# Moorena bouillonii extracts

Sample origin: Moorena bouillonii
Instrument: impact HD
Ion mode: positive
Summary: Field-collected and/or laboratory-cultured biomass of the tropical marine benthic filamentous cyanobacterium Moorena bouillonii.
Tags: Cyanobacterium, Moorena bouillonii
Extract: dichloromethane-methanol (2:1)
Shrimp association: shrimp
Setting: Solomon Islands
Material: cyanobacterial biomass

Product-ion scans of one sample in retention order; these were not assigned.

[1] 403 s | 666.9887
Strong [> 20 %] | 115.0850, 173.1325, 231.1792, 283.2516, 311.2839, 396.2719, 663.5367, 664.5386
Weak [≤ 20 %] | 214.1384, 395.2709

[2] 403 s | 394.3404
Strong [> 20 %] | 394.3402
Weak [≤ 20 %] | 134.0716, 135.0747, 322.2437, 323.2503, 324.2549

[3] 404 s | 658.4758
Strong [> 20 %] | 115.0847, 117.0637, 173.1326, 395.2702
Weak [≤ 20 %] | 174.1368, 175.1125, 185.1146, 231.1793, 369.2531, 429.2762

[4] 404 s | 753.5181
Strong [> 20 %] | 311.2477, 410.2014, 411.2036, 412.1995, 495.2899, 750.5226, 753.5175
Weak [≤ 20 %] | 308.1652, 424.2160, 751.5273

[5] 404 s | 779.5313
Strong [> 20 %] | 495.2899, 779.5310
Weak [≤ 20 %] | 299.0508, 311.2478, 355.0615, 356.0626, 359.0215, 371.0936, 496.2932, 497.2972

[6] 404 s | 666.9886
Strong [> 20 %] | 115.0847, 173.1327, 185.1151, 231.1813, 283.2520, 311.2829, 663.5395, 664.5405
Weak [≤ 20 %] | 214.1380, 289.2235

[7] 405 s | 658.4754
Strong [> 20 %] | 115.0844, 117.0641, 173.1329, 231.1803
Weak [≤ 20 %] | 175.1118, 371.2321, 395.2709, 429.2772, 654.9451, 655.4469

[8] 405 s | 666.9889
Strong [> 20 %] | 115.0847, 173.1334, 185.1146, 231.1795, 283.2510, 311.2863, 663.5372, 664.5408
Weak [≤ 20 %] | 117.0636, 214.1381

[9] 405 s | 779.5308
Strong [> 20 %] | 355.0618, 495.2905, 779.5317
Weak [≤ 20 %] | 299.0507, 311.2461, 356.0631, 357.0607, 359.0204, 371.0924, 496.2911

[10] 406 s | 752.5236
Strong [> 20 %] | 410.2013, 412.1988, 749.5187, 750.5231, 752.5231
Weak [≤ 20 %] | 308.1646, 311.2474, 411.2045, 424.2166, 497.3057

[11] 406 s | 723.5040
Strong [> 20 %] | 723.5034
Weak [≤ 20 %] | 237.2060, 285.2305, 309.2316, 311.2480, 312.2531, 469.2744, 495.2901, 496.2939, 545.4531

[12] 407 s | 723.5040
Strong [> 20 %] | 723.5038
Weak [≤ 20 %] | 105.0412, 237.2043, 309.2311, 311.2480, 312.2507, 469.2732, 495.2901, 496.2958, 497.3029

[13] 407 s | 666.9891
Strong [> 20 %] | 115.0846, 173.1326, 214.1384, 231.1803, 283.2522, 311.2832
Weak [≤ 20 %] | 117.0640, 185.1151, 233.1594, 429.2757

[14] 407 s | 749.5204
Strong [> 20 %] | 747.5030, 749.5184
Weak [≤ 20 %] | 308.1652, 311.2488, 410.2009, 411.2035, 467.3313, 495.2898, 496.2929, 746.6849

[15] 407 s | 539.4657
Strong [> 20 %] | 285.2303, 311.2470, 312.2522, 521.4535
Weak [≤ 20 %] | 95.0553, 237.2059, 283.2148, 286.2331, 313.2621, 522.4571

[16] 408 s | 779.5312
Strong [> 20 %] | 355.0612, 495.2902, 779.5305
Weak [≤ 20 %] | 223.0469, 284.9979, 299.0512, 356.0616, 357.0604, 359.0208, 496.2939

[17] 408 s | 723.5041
Strong [> 20 %] | 723.5038
Weak [≤ 20 %] | 237.2068, 311.2475, 312.2519, 469.2732, 470.2764, 495.2895, 496.2936, 497.3008, 547.4692

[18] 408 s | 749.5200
Strong [> 20 %] | 495.2896, 749.5193
Weak [≤ 20 %] | 250.2016, 308.1645, 311.2480, 312.2515, 467.3302, 496.2925, 746.6839, 747.5059

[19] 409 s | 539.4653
Strong [> 20 %] | 285.2301, 311.2477, 312.2512, 521.4522
Weak [≤ 20 %] | 211.1888, 229.2001, 237.2069, 283.2139, 286.2343, 313.2629

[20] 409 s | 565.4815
Strong [> 20 %] | 311.2475, 312.2505
Weak [≤ 20 %] | 95.0555, 121.0743, 135.0925, 149.1092, 219.1936, 237.2058, 547.4700, 548.4738

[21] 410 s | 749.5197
Strong [> 20 %] | 495.2900, 749.5197
Weak [≤ 20 %] | 250.2027, 311.2475, 312.2519, 467.3300, 473.3064, 496.2933, 746.6820, 747.5052

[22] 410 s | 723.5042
Strong [> 20 %] | 723.5031
Weak [≤ 20 %] | 237.2058, 311.2476, 312.2509, 469.2733, 470.2756, 495.2898, 496.2932, 497.3017, 547.4702

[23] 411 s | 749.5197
Strong [> 20 %] | 495.2904, 749.5201
Weak [≤ 20 %] | 237.2063, 311.2473, 312.2518, 467.3307, 473.3069, 496.2927, 497.2953, 746.6816

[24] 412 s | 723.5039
Strong [> 20 %] | 311.2474, 723.5033
Weak [≤ 20 %] | 237.2060, 312.2520, 469.2733, 495.2885, 496.2939, 497.3014, 547.4697, 548.4730

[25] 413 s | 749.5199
Strong [> 20 %] | 495.2895, 749.5198
Weak [≤ 20 %] | 237.2064, 311.2479, 312.2502, 473.3065, 496.2931, 497.2955, 746.6848, 747.6869

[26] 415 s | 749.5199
Strong [> 20 %] | 495.2904, 749.5199
Weak [≤ 20 %] | 237.2067, 311.2475, 312.2514, 451.3487, 473.3101, 496.2935, 497.2943, 746.6817

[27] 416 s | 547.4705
Strong [> 20 %] | 95.0552, 121.0745, 135.0925, 237.2053, 547.4696
Weak [≤ 20 %] | 81.0374, 83.0540, 97.0713, 123.0902, 545.4108

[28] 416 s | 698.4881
Strong [> 20 %] | 698.4877
Weak [≤ 20 %] | 115.0842, 173.1330, 308.1649, 311.2841, 312.2876, 409.2885, 695.4836, 696.4788, 696.6531

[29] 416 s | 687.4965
Strong [> 20 %] | 115.0847, 117.0641, 173.1326, 231.1797, 250.2023, 684.6659, 685.4384
Weak [≤ 20 %] | 371.2318, 683.9657, 685.6711

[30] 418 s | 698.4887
Strong [> 20 %] | 698.4879
Weak [≤ 20 %] | 115.0837, 173.1331, 308.1645, 311.2845, 312.2867, 409.2866, 695.4830, 696.4803, 696.6555

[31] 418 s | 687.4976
Strong [> 20 %] | 115.0846, 173.1327, 231.1790, 684.6663, 685.4411
Weak [≤ 20 %] | 117.0636, 185.1139, 683.9648, 684.4672, 685.6705

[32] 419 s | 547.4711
Strong [> 20 %] | 121.0742, 135.0934, 149.1091, 545.4136, 547.4689
Weak [≤ 20 %] | 81.0383, 95.0556, 137.1095, 237.2066, 545.4482

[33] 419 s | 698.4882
Strong [> 20 %] | 698.4877
Weak [≤ 20 %] | 115.0850, 173.1332, 308.1646, 311.2859, 409.2873, 410.2920, 695.4839, 696.4783, 696.6509

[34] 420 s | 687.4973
Strong [> 20 %] | 115.0844, 117.0645, 173.1332, 231.1796, 683.9664, 684.4686, 684.6684, 685.4380
Weak [≤ 20 %] | 355.0628, 684.9701

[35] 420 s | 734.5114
Strong [> 20 %] | 734.5123
Weak [≤ 20 %] | 139.0119, 219.1589, 250.2018, 308.1643, 333.2675, 417.2906, 449.3198, 450.3225, 732.6717

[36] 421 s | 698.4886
Strong [> 20 %] | 698.4876
Weak [≤ 20 %] | 115.0844, 173.1333, 308.1658, 310.1611, 311.2831, 662.4522, 695.4808, 696.4800, 696.6545

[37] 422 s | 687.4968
Strong [> 20 %] | 115.0843, 173.1324, 223.0468, 299.0513, 355.0611, 683.9669, 684.4677, 684.6657, 685.4370, 685.6645

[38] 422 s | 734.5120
Strong [> 20 %] | 734.5119
Weak [≤ 20 %] | 139.0124, 250.2041, 333.2670, 334.2685, 392.2700, 417.2932, 449.3199, 450.3220, 732.6697

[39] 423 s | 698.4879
Strong [> 20 %] | 698.4875
Weak [≤ 20 %] | 115.0844, 173.1332, 308.1642, 310.1610, 311.2837, 312.2894, 413.2376, 662.4562, 696.6520

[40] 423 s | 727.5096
Strong [> 20 %] | 727.5097
Weak [≤ 20 %] | 115.0848, 173.1320, 214.1377, 311.2469, 685.4377, 686.4408, 724.5058, 724.6002, 725.5985

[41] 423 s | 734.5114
Strong [> 20 %] | 392.2701, 495.2914, 734.5124
Weak [≤ 20 %] | 139.0129, 290.2335, 311.2495, 393.2744, 483.2879, 732.5632, 732.6655

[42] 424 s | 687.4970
Strong [> 20 %] | 173.1323, 223.0486, 299.0508, 355.0617, 356.0628, 683.9659, 684.4713, 684.6652, 685.4374, 685.6706

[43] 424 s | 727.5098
Strong [> 20 %] | 727.5092
Weak [≤ 20 %] | 115.0851, 173.1340, 250.2030, 311.2480, 685.4360, 686.4368, 723.6089, 724.5998, 725.6059

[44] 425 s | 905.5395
Strong [> 20 %] | 567.2139, 569.2125, 626.2289, 627.2367, 628.2361, 629.2360, 905.5392
Weak [≤ 20 %] | 568.2181, 630.2345, 737.5209

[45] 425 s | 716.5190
Strong [> 20 %] | 115.0838, 173.1330, 237.0632, 355.0622, 359.0202, 371.0927, 429.0834, 713.4909, 713.6980, 714.7131

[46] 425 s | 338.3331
Strong [> 20 %] | 256.2488, 338.3316
Weak [≤ 20 %] | 69.0354, 93.0403, 97.0717, 107.0567, 109.0735, 128.0830, 149.1090, 257.2539

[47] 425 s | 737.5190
Strong [> 20 %] | 392.2705, 737.5198
Weak [≤ 20 %] | 290.2330, 311.2480, 393.2744, 406.2891, 483.2883, 495.2899, 734.5902, 735.5951

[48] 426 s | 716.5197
Strong [> 20 %] | 115.0841, 173.1329, 237.0640, 355.0621, 359.0202, 371.0934, 712.9868, 713.4872, 713.7008, 714.7090

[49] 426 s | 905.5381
Strong [> 20 %] | 567.2153, 569.2131, 626.2289, 627.2368, 628.2379, 629.2361, 905.5382
Weak [≤ 20 %] | 568.2211, 630.2393, 737.5181

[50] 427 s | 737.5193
Strong [> 20 %] | 392.2701, 734.5866, 737.5216
Weak [≤ 20 %] | 290.2339, 393.2747, 406.2895, 483.2923, 495.2918, 735.5071, 735.5922

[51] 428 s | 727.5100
Strong [> 20 %] | 727.5095
Weak [≤ 20 %] | 115.0850, 173.1326, 185.1143, 214.1376, 231.1789, 268.2508, 685.4376, 724.6011, 725.6022

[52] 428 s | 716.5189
Strong [> 20 %] | 115.0845, 117.0639, 173.1330, 231.1803, 237.0651, 355.0615, 712.9844, 713.4883, 713.7001, 714.7115

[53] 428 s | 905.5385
Strong [> 20 %] | 567.2136, 568.2163, 626.2296, 627.2362, 628.2371, 629.2349, 905.5387
Weak [≤ 20 %] | 569.2130, 630.2363, 737.5198

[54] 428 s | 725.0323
Strong [> 20 %] | 115.0844, 173.1332, 685.4385, 722.6017
Weak [≤ 20 %] | 214.1371, 231.1810, 607.3939, 663.4490, 686.4423, 723.5042

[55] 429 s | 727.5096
Strong [> 20 %] | 727.5097
Weak [≤ 20 %] | 115.0842, 173.1334, 185.1137, 214.1376, 231.1790, 311.2462, 685.4363, 724.6003, 725.6037

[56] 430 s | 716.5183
Strong [> 20 %] | 115.0845, 173.1327, 231.1802, 712.9857, 713.4880, 713.7007, 714.7103
Weak [≤ 20 %] | 117.0633, 497.2799, 713.9929

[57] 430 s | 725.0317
Strong [> 20 %] | 173.1334, 685.4379, 722.6029
Weak [≤ 20 %] | 115.0846, 117.0644, 214.1375, 231.1781, 243.1617, 663.4583, 686.4416

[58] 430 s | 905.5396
Strong [> 20 %] | 567.2147, 569.2144, 626.2283, 627.2371, 628.2379, 629.2354, 905.5400
Weak [≤ 20 %] | 568.2180, 630.2374, 737.5193

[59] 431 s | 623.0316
Strong [> 20 %] | 477.9851, 540.0038, 558.0164, 623.0314
Weak [≤ 20 %] | 331.9442, 393.9645, 413.9701, 415.9669, 455.9842, 475.9892

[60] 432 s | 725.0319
Strong [> 20 %] | 115.0845, 173.1329, 685.4395, 722.5989
Weak [≤ 20 %] | 185.1143, 214.1361, 231.1805, 429.2758, 686.4446, 688.5540
